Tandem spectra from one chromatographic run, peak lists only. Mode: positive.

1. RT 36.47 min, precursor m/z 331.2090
| m/z | rel. int. |
|---|---|
| 98.9846 | 19 |
| 176.9891 | 2 |
| 240.8665 | 3 |
| 258.8773 | 18 |
| 259.8766 | 2 |
| 268.2636 | 14 |
| 269.2668 | 92 |
| 270.2700 | 13 |
| 284.8562 | 6 |
| 302.8671 | 21 |
| 303.8669 | 2 |
| 331.2092 | 100 |

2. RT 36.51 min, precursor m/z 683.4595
| m/z | rel. int. |
|---|---|
| 57.0706 | 2 |
| 59.0500 | 3 |
| 81.0705 | 3 |
| 83.0860 | 3 |
| 90.9771 | 2 |
| 95.0860 | 7 |
| 97.1016 | 4 |
| 109.1015 | 3 |
| 121.1012 | 2 |
| 195.0005 | 3 |
| 195.1382 | 2 |
| 305.2502 | 2 |
| 307.2628 | 3 |
| 356.1835 | 2 |
| 359.0272 | 3 |
| 371.1695 | 2 |
| 373.1801 | 23 |
| 374.1925 | 35 |
| 375.1884 | 100 |
| 376.1934 | 3 |
| 604.1016 | 2 |

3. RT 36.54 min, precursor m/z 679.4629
| m/z | rel. int. |
|---|---|
| 81.0697 | 3 |
| 83.0853 | 2 |
| 95.0861 | 4 |
| 109.1007 | 2 |
| 191.0036 | 3 |
| 307.2629 | 3 |
| 353.1826 | 5 |
| 367.1609 | 2 |
| 369.1762 | 16 |
| 371.1924 | 100 |
| 372.1950 | 6 |
| 679.4609 | 50 |

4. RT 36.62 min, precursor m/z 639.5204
| m/z | rel. int. |
|---|---|
| 57.0706 | 2 |
| 59.0499 | 5 |
| 69.0703 | 3 |
| 87.0451 | 3 |
| 89.0602 | 12 |
| 90.9772 | 9 |
| 133.0856 | 3 |
| 266.9821 | 3 |
| 309.2058 | 3 |
| 331.2473 | 36 |
| 332.2508 | 3 |
| 349.2584 | 70 |
| 350.2597 | 8 |
| 353.2418 | 4 |
| 367.2694 | 100 |
| 368.2704 | 18 |
| 369.1798 | 3 |
| 371.1935 | 9 |
| 373.1881 | 3 |
| 378.2503 | 2 |
| 385.2790 | 15 |
| 620.6005 | 2 |

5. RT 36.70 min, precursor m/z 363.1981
| m/z | rel. int. |
|---|---|
| 57.0705 | 2 |
| 72.9377 | 4 |
| 89.0602 | 3 |
| 90.9481 | 5 |
| 95.0860 | 2 |
| 151.0204 | 2 |
| 165.0358 | 2 |
| 183.0107 | 3 |
| 199.0050 | 2 |
| 201.0210 | 3 |
| 237.0575 | 3 |
| 266.2478 | 15 |
| 297.0638 | 3 |
| 302.2242 | 12 |
| 331.2473 | 20 |
| 332.2498 | 3 |
| 336.8024 | 4 |
| 349.2583 | 34 |
| 350.2610 | 5 |
| 359.1660 | 7 |
| 361.1824 | 54 |
| 363.1981 | 100 |

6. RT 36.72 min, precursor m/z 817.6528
| m/z | rel. int. |
|---|---|
| 59.0500 | 4 |
| 90.9770 | 3 |
| 325.9353 | 3 |
| 371.1942 | 5 |
| 407.3132 | 100 |
| 408.3163 | 4 |
| 433.3293 | 70 |
| 434.3331 | 6 |

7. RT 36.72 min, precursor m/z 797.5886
| m/z | rel. int. |
|---|---|
| 184.0729 | 3 |
| 301.1413 | 20 |
| 369.1770 | 2 |
| 371.1930 | 4 |
| 407.3096 | 2 |
| 413.2102 | 3 |
| 413.2666 | 100 |
| 414.2704 | 11 |
| 491.1792 | 2 |
| 495.4432 | 2 |
| 554.5795 | 2 |
| 627.5964 | 2 |
| 785.6394 | 2 |
| 790.4774 | 2 |

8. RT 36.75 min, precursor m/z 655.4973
| m/z | rel. int. |
|---|---|
| 347.2257 | 100 |
| 348.2288 | 8 |
| 365.2362 | 12 |
| 371.1936 | 12 |
| 373.1905 | 7 |

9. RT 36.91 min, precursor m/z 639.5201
| m/z | rel. int. |
|---|---|
| 59.0499 | 9 |
| 89.0599 | 3 |
| 90.9775 | 9 |
| 101.0603 | 5 |
| 117.0912 | 2 |
| 133.0863 | 3 |
| 245.0638 | 2 |
| 266.9810 | 5 |
| 331.2459 | 30 |
| 332.2497 | 3 |
| 347.2262 | 2 |
| 349.2584 | 83 |
| 349.2973 | 4 |
| 350.2614 | 4 |
| 353.2426 | 9 |
| 367.2695 | 100 |
| 368.2733 | 11 |
| 371.1911 | 12 |
| 372.2025 | 2 |
| 373.1897 | 5 |
| 385.2783 | 18 |
| 545.1259 | 3 |

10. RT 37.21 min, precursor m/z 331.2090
| m/z | rel. int. |
|---|---|
| 98.9846 | 22 |
| 176.9892 | 2 |
| 240.8669 | 3 |
| 258.8772 | 19 |
| 268.2634 | 14 |
| 269.2669 | 91 |
| 270.2702 | 13 |
| 284.8563 | 6 |
| 302.8671 | 20 |
| 303.8673 | 2 |
| 331.2093 | 100 |

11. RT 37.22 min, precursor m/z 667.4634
| m/z | rel. int. |
|---|---|
| 59.0498 | 2 |
| 69.0707 | 3 |
| 81.0706 | 3 |
| 83.0859 | 3 |
| 90.9772 | 2 |
| 91.0580 | 4 |
| 95.0860 | 5 |
| 97.1019 | 3 |
| 148.0136 | 10 |
| 167.0568 | 2 |
| 357.1755 | 8 |
| 359.0286 | 9 |
| 359.1927 | 31 |
| 369.1768 | 18 |
| 371.1926 | 100 |
| 372.1964 | 10 |
| 373.1870 | 4 |
| 377.2040 | 2 |
| 425.9745 | 2 |
| 559.4915 | 4 |

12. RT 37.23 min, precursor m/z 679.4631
| m/z | rel. int. |
|---|---|
| 59.0499 | 5 |
| 81.0706 | 4 |
| 95.0861 | 4 |
| 307.2633 | 4 |
| 353.1829 | 4 |
| 369.1761 | 12 |
| 371.1923 | 100 |
| 372.1964 | 6 |
| 679.4603 | 98 |

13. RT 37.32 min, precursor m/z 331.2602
| m/z | rel. int. |
|---|---|
| 98.9846 | 26 |
| 176.9889 | 2 |
| 240.8661 | 4 |
| 258.8772 | 21 |
| 268.2635 | 15 |
| 269.2668 | 100 |
| 270.2699 | 16 |
| 284.8562 | 7 |
| 302.8669 | 25 |
| 303.8675 | 3 |

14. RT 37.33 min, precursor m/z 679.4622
| m/z | rel. int. |
|---|---|
| 59.0500 | 4 |
| 83.0859 | 2 |
| 89.0603 | 3 |
| 95.0860 | 3 |
| 353.1837 | 1 |
| 369.1765 | 11 |
| 371.1925 | 69 |
| 372.1978 | 5 |
| 679.4606 | 100 |

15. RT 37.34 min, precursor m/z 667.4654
| m/z | rel. int. |
|---|---|
| 59.0500 | 6 |
| 77.0197 | 2 |
| 85.1066 | 3 |
| 90.9774 | 4 |
| 91.0579 | 5 |
| 95.0860 | 4 |
| 101.0600 | 2 |
| 133.0862 | 3 |
| 148.0135 | 12 |
| 181.1218 | 3 |
| 184.0740 | 2 |
| 304.9363 | 3 |
| 357.1769 | 5 |
| 359.0281 | 3 |
| 359.1918 | 31 |
| 369.1778 | 12 |
| 371.1928 | 100 |
| 372.1946 | 4 |
| 373.1885 | 5 |
| 541.4774 | 5 |
| 559.4894 | 6 |
| 624.1823 | 4 |

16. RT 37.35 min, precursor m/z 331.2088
| m/z | rel. int. |
|---|---|
| 98.9847 | 21 |
| 176.9895 | 2 |
| 240.8667 | 3 |
| 258.8772 | 17 |
| 268.2635 | 16 |
| 269.2668 | 100 |
| 270.2700 | 14 |
| 284.8566 | 5 |
| 302.8672 | 20 |
| 331.2091 | 99 |

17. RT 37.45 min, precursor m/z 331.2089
| m/z | rel. int. |
|---|---|
| 98.9847 | 19 |
| 176.9887 | 2 |
| 240.8661 | 3 |
| 258.8773 | 17 |
| 268.2636 | 14 |
| 269.2670 | 88 |
| 270.2703 | 13 |
| 284.8564 | 5 |
| 302.8671 | 22 |
| 303.8669 | 3 |
| 331.2093 | 100 |

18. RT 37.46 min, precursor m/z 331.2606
| m/z | rel. int. |
|---|---|
| 67.0690 | 3 |
| 98.9847 | 25 |
| 176.9892 | 2 |
| 240.8667 | 4 |
| 258.8773 | 21 |
| 259.8782 | 2 |
| 268.2634 | 15 |
| 269.2670 | 100 |
| 270.2700 | 15 |
| 284.8566 | 7 |
| 302.8672 | 26 |
| 303.8680 | 3 |

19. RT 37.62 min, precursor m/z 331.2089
| m/z | rel. int. |
|---|---|
| 98.9846 | 20 |
| 176.9887 | 2 |
| 240.8661 | 3 |
| 258.8771 | 18 |
| 268.2634 | 13 |
| 269.2668 | 93 |
| 270.2698 | 13 |
| 284.8563 | 6 |
| 302.8669 | 21 |
| 303.8672 | 2 |
| 331.2090 | 100 |

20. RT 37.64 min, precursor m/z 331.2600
| m/z | rel. int. |
|---|---|
| 98.9846 | 26 |
| 176.9891 | 2 |
| 240.8663 | 4 |
| 258.8772 | 23 |
| 259.8774 | 2 |
| 268.2635 | 13 |
| 269.2668 | 100 |
| 270.2698 | 15 |
| 284.8564 | 7 |
| 302.8670 | 26 |
| 303.8681 | 3 |

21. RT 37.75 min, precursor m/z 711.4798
| m/z | rel. int. |
|---|---|
| 67.0547 | 5 |
| 90.9767 | 6 |
| 120.9665 | 22 |
| 164.0084 | 28 |
| 192.1298 | 4 |
| 202.0258 | 4 |
| 301.1413 | 100 |
| 302.1461 | 4 |
| 324.1449 | 3 |
| 433.3314 | 19 |
| 433.8863 | 4 |
| 460.4502 | 4 |
| 569.4557 | 6 |
| 621.1970 | 4 |
| 622.1851 | 5 |
| 638.1863 | 5 |

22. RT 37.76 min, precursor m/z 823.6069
| m/z | rel. int. |
|---|---|
| 70.9019 | 3 |
| 90.9771 | 6 |
| 119.8706 | 3 |
| 301.1417 | 21 |
| 302.1442 | 4 |
| 363.7137 | 4 |
| 413.2674 | 100 |
| 414.2695 | 7 |
| 433.3318 | 7 |
| 539.2852 | 3 |
| 555.3186 | 4 |
| 669.1665 | 4 |

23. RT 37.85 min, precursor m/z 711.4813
| m/z | rel. int. |
|---|---|
| 90.9772 | 10 |
| 104.9741 | 7 |
| 120.9665 | 34 |
| 153.1661 | 6 |
| 164.0087 | 37 |
| 174.9519 | 6 |
| 174.9726 | 6 |
| 196.9666 | 6 |
| 199.2196 | 7 |
| 207.2579 | 6 |
| 260.0602 | 7 |
| 301.1414 | 100 |
| 433.3282 | 15 |
| 569.4415 | 8 |
| 622.1905 | 9 |

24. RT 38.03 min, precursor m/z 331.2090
| m/z | rel. int. |
|---|---|
| 98.9846 | 18 |
| 240.8662 | 4 |
| 258.8772 | 18 |
| 268.2637 | 15 |
| 269.2668 | 94 |
| 270.2699 | 14 |
| 284.8564 | 6 |
| 302.8671 | 21 |
| 303.8680 | 2 |
| 331.2091 | 100 |

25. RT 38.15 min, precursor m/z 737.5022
| m/z | rel. int. |
|---|---|
| 59.0499 | 3 |
| 90.9772 | 5 |
| 137.1670 | 2 |
| 215.1635 | 2 |
| 276.1375 | 2 |
| 293.3035 | 2 |
| 647.9447 | 3 |
| 737.5040 | 100 |

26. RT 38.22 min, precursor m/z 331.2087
| m/z | rel. int. |
|---|---|
| 98.9846 | 19 |
| 240.8666 | 4 |
| 258.8773 | 20 |
| 268.2636 | 15 |
| 269.2669 | 97 |
| 270.2699 | 14 |
| 284.8566 | 7 |
| 302.8672 | 26 |
| 303.8661 | 2 |
| 331.2091 | 100 |

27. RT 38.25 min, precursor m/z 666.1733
| m/z | rel. int. |
|---|---|
| 59.0500 | 22 |
| 90.9770 | 5 |
| 116.0290 | 5 |
| 129.0183 | 5 |
| 130.0033 | 21 |
| 148.0134 | 100 |
| 457.9435 | 6 |
| 467.6904 | 7 |
| 493.2042 | 24 |
| 497.2009 | 11 |
| 540.4767 | 36 |
| 541.4805 | 7 |
| 558.4853 | 57 |
| 559.1179 | 9 |
| 559.4906 | 21 |
| 561.1262 | 37 |
| 563.1458 | 12 |
| 620.1699 | 42 |
| 621.1807 | 8 |
| 622.1829 | 57 |
| 638.1740 | 21 |
| 666.1766 | 21 |

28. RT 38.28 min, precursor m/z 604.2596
| m/z | rel. int. |
|---|---|
| 54.9420 | 11 |
| 59.0499 | 21 |
| 66.9497 | 70 |
| 90.9772 | 19 |
| 220.9368 | 14 |
| 222.9357 | 55 |
| 225.9466 | 20 |
| 251.9620 | 53 |
| 263.9638 | 14 |
| 281.9732 | 13 |
| 284.6875 | 10 |
| 347.2269 | 12 |
| 361.2056 | 16 |
| 367.3211 | 44 |
| 369.1776 | 13 |
| 475.2556 | 17 |
| 495.1928 | 23 |
| 496.2063 | 23 |
| 497.2032 | 100 |
| 515.2104 | 18 |
| 530.2099 | 13 |
| 531.2109 | 17 |

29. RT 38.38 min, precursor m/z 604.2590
| m/z | rel. int. |
|---|---|
| 66.9483 | 51 |
| 90.9773 | 19 |
| 207.9350 | 12 |
| 222.9355 | 38 |
| 225.9469 | 15 |
| 251.9627 | 46 |
| 263.9619 | 20 |
| 325.9879 | 8 |
| 353.0653 | 10 |
| 367.3211 | 62 |
| 368.3234 | 12 |
| 382.7999 | 10 |
| 459.3674 | 10 |
| 483.3672 | 13 |
| 491.1593 | 9 |
| 495.1939 | 36 |
| 496.2068 | 20 |
| 497.2045 | 100 |

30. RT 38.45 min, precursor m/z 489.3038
| m/z | rel. int. |
|---|---|
| 57.0708 | 3 |
| 95.0859 | 2 |
| 176.9924 | 5 |
| 265.0610 | 2 |
| 318.3145 | 3 |
| 321.1247 | 16 |
| 322.1279 | 2 |
| 334.8052 | 1 |
| 336.3234 | 2 |
| 336.8024 | 3 |
| 353.2343 | 2 |
| 362.7810 | 1 |
| 366.7794 | 1 |
| 377.1877 | 41 |
| 378.1907 | 5 |
| 409.2281 | 5 |
| 433.2503 | 2 |
| 445.2696 | 9 |
| 446.2721 | 4 |
| 447.2803 | 2 |
| 471.2542 | 1 |
| 489.3014 | 100 |

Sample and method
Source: Bathymodiolus puteoserpentis
MS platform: Q Exactive
Preparation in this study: Gill tissue extracted for lipids and secondary metabolites; LC-MS/MS on a Q Exactive.
Material: gill tissue
Study: Bathymodiolus comp
Accession: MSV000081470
